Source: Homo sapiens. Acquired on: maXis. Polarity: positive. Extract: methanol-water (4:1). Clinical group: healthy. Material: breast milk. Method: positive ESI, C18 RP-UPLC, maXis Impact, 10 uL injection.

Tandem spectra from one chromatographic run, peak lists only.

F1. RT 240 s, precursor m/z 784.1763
s (30-70%)	169.1322 183.1494 197.1312 211.1453 252.1079 280.1644 448.2317 485.2349
vs (>70%)	243.1078 372.1525

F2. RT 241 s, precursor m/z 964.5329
s (30-70%)	183.1477 197.1286 252.1137 280.1667 356.2210 426.2343 572.3278 729.4105 862.4754
vs (>70%)	243.1348

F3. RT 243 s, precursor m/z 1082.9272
s (30-70%)	169.1337 230.1131 448.2298 839.4473 839.9514
vs (>70%)	426.2345 485.2328 598.3239 785.4388 862.4796

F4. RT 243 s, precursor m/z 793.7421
m (10-30%)	764.9225
s (30-70%)	183.1494 211.1459 284.1244 339.2043 514.1735 716.7194 764.4247
vs (>70%)	213.0873 763.9233

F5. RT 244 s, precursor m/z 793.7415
m (10-30%)	183.1489 211.1419 339.2032 443.1387 514.1780 764.9252
s (30-70%)	284.1242 763.9205 764.4251
vs (>70%)	213.0877

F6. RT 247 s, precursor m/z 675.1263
s (30-70%)	120.0804 129.1005 199.1058 217.1340 339.2426 507.2234 640.3791
vs (>70%)	226.1183 226.1555 573.3234

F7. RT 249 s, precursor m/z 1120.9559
s (30-70%)	199.1800 227.1776 243.1090 341.2195 426.2362 598.3152 863.4777
vs (>70%)	169.1326 784.9485 862.4771

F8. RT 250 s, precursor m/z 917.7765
m (10-30%)	211.1460 243.1456 343.2027 414.2394 436.2598 453.2508 873.5544
s (30-70%)	325.1891
vs (>70%)	226.1199 354.1790

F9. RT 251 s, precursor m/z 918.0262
s (30-70%)	183.1508 200.1029 211.1423 218.1146 226.1550 243.1450 343.1970 453.2439
vs (>70%)	226.1178 354.1765

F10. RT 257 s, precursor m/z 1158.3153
m (10-30%)	448.2278 866.9701
s (30-70%)	784.9357 785.4443 862.4752 953.0295 1158.3118
vs (>70%)	227.1752 1143.6508 1144.6479

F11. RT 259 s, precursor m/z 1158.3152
s (30-70%)	415.2554 598.3218 711.4044 784.9456 785.4365 862.4765 1143.6538 1158.3160
vs (>70%)	199.1797 227.1743

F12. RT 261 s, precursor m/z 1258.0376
m (10-30%)	300.1772
s (30-70%)	204.0852 412.2543 525.3371 638.4196 862.4760 1143.6597 1258.0435
vs (>70%)	228.1341 299.1714

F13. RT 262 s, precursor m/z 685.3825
m (10-30%)	101.0722 211.1423 213.0897 214.1515 226.1207
s (30-70%)	110.0714 251.1504 454.2300
vs (>70%)	116.0698 341.1462

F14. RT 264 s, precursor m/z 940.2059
m (10-30%)	136.0740 262.1259 323.1760 436.2590
s (30-70%)	226.1203 354.1767 453.2502
vs (>70%)	233.1283 261.1240 376.1877

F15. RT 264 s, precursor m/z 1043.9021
m (10-30%)	274.0921 342.1859 511.2839 624.3710 825.4337 887.4748 905.4838
s (30-70%)	204.0875
vs (>70%)	226.1189 341.1812

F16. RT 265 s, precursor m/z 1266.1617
w (<10%)	205.0882 325.1929
m (10-30%)	186.0761 274.0919 292.1042 367.1385
s (30-70%)	138.0550 168.0640 204.0867
vs (>70%)	366.1376

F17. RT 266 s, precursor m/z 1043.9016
m (10-30%)	198.1245 323.1714 327.1630 511.2856 533.3079 825.4224 887.4752 905.4842
vs (>70%)	226.1178 341.1824

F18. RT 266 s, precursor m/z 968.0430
m (10-30%)	850.9521
s (30-70%)	325.1856 328.1676 339.2005 454.2600 507.2239 732.3349 964.5186 965.0225
vs (>70%)	226.1182

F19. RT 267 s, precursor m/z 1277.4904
w (<10%)	126.0556 183.1475 354.1766
m (10-30%)	186.0750 310.2122 367.1450
s (30-70%)	138.0546 168.0653 204.0867
vs (>70%)	366.1392

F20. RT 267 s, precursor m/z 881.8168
m (10-30%)	138.0563 198.1277 311.1711 436.2571 437.2566 511.2863 564.2752 624.3663
s (30-70%)	341.1800
vs (>70%)	226.1196

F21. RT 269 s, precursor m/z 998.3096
s (30-70%)	169.1326 183.1472 280.1657 325.1884 495.2901 572.3261 608.3770 729.4011
vs (>70%)	197.1285 998.3029

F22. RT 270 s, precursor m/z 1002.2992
s (30-70%)	183.1476 211.1433 325.1864 396.2255 495.2923 998.5532 999.0481 1002.3024
vs (>70%)	169.1329 197.1290

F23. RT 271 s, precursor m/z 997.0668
s (30-70%)	183.1481 197.1291 282.1800 298.1774 325.1855 862.4770
vs (>70%)	169.1320 205.1179 280.1637 396.2246

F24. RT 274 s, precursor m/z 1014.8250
s (30-70%)	205.1170 280.1648 509.3078 572.3286 622.3934 862.4809
vs (>70%)	169.1331 197.1284 325.1868 396.2242

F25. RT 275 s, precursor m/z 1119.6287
m (10-30%)	327.1672 342.1845 436.2589 511.2857 887.4790 905.4865 1051.5896 1052.5995
vs (>70%)	226.1190 341.1809

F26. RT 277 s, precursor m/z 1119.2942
m (10-30%)	318.1471 367.2360 473.2380
s (30-70%)	183.1502 211.1450 268.1655 341.1819 410.2398 566.3304
vs (>70%)	226.1184

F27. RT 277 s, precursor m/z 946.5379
s (30-70%)	213.1595 310.2126 325.1877 552.3172
vs (>70%)	183.1494 185.1658 211.1451 226.1186 354.1775 453.2436

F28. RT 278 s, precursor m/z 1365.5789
s (30-70%)	211.1448 318.1455 367.2355 410.2381 453.2433 1071.5610
vs (>70%)	169.0985 226.1178 268.1656 1072.0613

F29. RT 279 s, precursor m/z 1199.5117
s (30-70%)	183.1500 211.1427 280.1645 282.1808 323.1714 354.1783 408.2253 1143.6528 1144.6519
vs (>70%)	226.1181

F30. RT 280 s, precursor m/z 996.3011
m (10-30%)	261.1238
s (30-70%)	169.0967 183.1473 211.1429 245.1286 344.1975 410.2397 473.2383 566.3262
vs (>70%)	226.1176
